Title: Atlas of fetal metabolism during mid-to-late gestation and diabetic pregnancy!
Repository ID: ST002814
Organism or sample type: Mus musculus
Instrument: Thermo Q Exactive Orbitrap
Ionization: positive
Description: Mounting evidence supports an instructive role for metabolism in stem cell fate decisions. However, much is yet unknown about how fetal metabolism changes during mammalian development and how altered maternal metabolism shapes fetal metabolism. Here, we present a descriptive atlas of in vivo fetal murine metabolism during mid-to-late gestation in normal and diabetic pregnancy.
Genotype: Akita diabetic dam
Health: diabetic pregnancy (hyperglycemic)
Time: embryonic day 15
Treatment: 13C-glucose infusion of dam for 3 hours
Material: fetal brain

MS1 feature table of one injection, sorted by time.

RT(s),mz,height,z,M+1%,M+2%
237,166.107,1.8e5,-,-,-
237,141.065,1.5e5,-,-,-
237,166.092,1.4e5,-,-,-
237,166.095,8.7e4,-,-,-
237,212.125,8.6e4,-,-,-
237,103.054,8.0e4,-,-,-
237,300.174,7.9e4,-,-,-
237,114.034,7.2e4,-,-,-
237,166.100,5.1e4,-,-,-
237,152.056,4.2e4,-,-,-
237,333.110,4.1e4,-,-,-
237,227.124,4.1e4,-,-,-
237,212.137,3.4e4,-,-,-
237,652.373,3.4e4,-,-,-
237,334.158,3.1e4,-,-,-
237,423.082,2.7e4,-,-,-
237,91.054,2.3e4,-,-,-
237,447.356,2.0e4,-,-,-
237,253.263,1.9e4,-,-,-
237,339.139,1.8e4,-,-,-
237,254.122,1.7e4,-,-,-
237,114.083,1.7e4,-,-,-
237,446.068,1.6e4,-,-,-
237,246.097,1.4e4,-,-,-
237,318.190,1.4e4,-,-,-
237,226.106,1.3e4,-,-,-
237,331.149,1.3e4,-,-,-
237,231.133,1.3e4,-,-,-
240,229.154,1.9e5,1,15,-
240,294.153,1.6e5,1,32,24
240,404.216,1.5e5,1,31,8
240,212.061,1.4e5,-,-,-
240,167.083,1.4e5,-,-,-
240,212.084,1.2e5,-,-,-
240,212.012,1.2e5,-,-,-
240,188.068,1.1e5,-,-,-
240,149.059,9.3e4,-,-,-
240,181.052,8.9e4,-,-,-
240,413.122,8.0e4,1,20,21
240,210.050,7.9e4,-,-,-
240,131.049,7.1e4,-,-,-
240,313.174,6.4e4,-,-,-
240,118.065,6.0e4,-,-,-
240,190.086,5.1e4,-,-,-
240,336.191,4.9e4,-,-,-
240,114.080,4.8e4,-,-,-
240,152.037,4.5e4,-,-,-
240,326.144,4.3e4,-,-,-
240,212.081,4.1e4,-,-,-
240,207.112,4.0e4,-,-,-
240,208.117,3.9e4,-,-,-
240,355.092,3.8e4,-,-,-
240,383.180,3.6e4,-,-,-
240,144.080,3.4e4,-,-,-
240,237.195,3.2e4,-,-,-
240,114.071,3.1e4,-,-,-
240,548.294,2.8e4,-,-,-
240,107.049,2.5e4,-,-,-
240,346.131,2.5e4,-,-,-
240,357.164,2.4e4,-,-,-
240,196.080,2.2e4,-,-,-
240,212.075,2.2e4,-,-,-
240,297.164,2.2e4,-,-,-
240,171.088,2.1e4,-,-,-
240,215.102,2.0e4,-,-,-
240,189.086,1.7e4,-,-,-
240,248.063,1.7e4,-,-,-
240,186.123,1.6e4,-,-,-
240,149.080,1.6e4,-,-,-
240,320.095,1.3e4,-,-,-
243,166.110,2.6e5,1,10,-
243,166.063,2.6e5,1,7,-
243,228.231,1.6e5,1,17,-
243,166.031,1.2e5,-,-,-
243,212.086,9.3e4,-,-,-
243,166.057,8.1e4,-,-,-
243,148.133,6.1e4,-,-,-
243,382.199,5.0e4,-,-,-
243,217.106,4.6e4,-,-,-
243,472.180,4.3e4,-,-,-
243,138.054,4.0e4,-,-,-
243,120.096,3.4e4,-,-,-
243,120.115,3.2e4,-,-,-
243,352.122,3.0e4,-,-,-
243,244.063,2.9e4,-,-,-
243,180.032,2.6e4,-,-,-
243,150.076,2.5e4,-,-,-
243,170.092,2.1e4,-,-,-
243,437.168,2.1e4,-,-,-
243,327.154,2.0e4,-,-,-
243,316.135,1.9e4,-,-,-
243,158.169,1.9e4,-,-,-
243,158.140,1.8e4,-,-,-
243,269.148,1.8e4,-,-,-
243,262.192,1.6e4,-,-,-
243,452.319,1.6e4,-,-,-
243,276.143,1.6e4,-,-,-
243,212.115,1.6e4,-,-,-
243,171.099,1.5e4,-,-,-
243,231.143,1.5e4,-,-,-
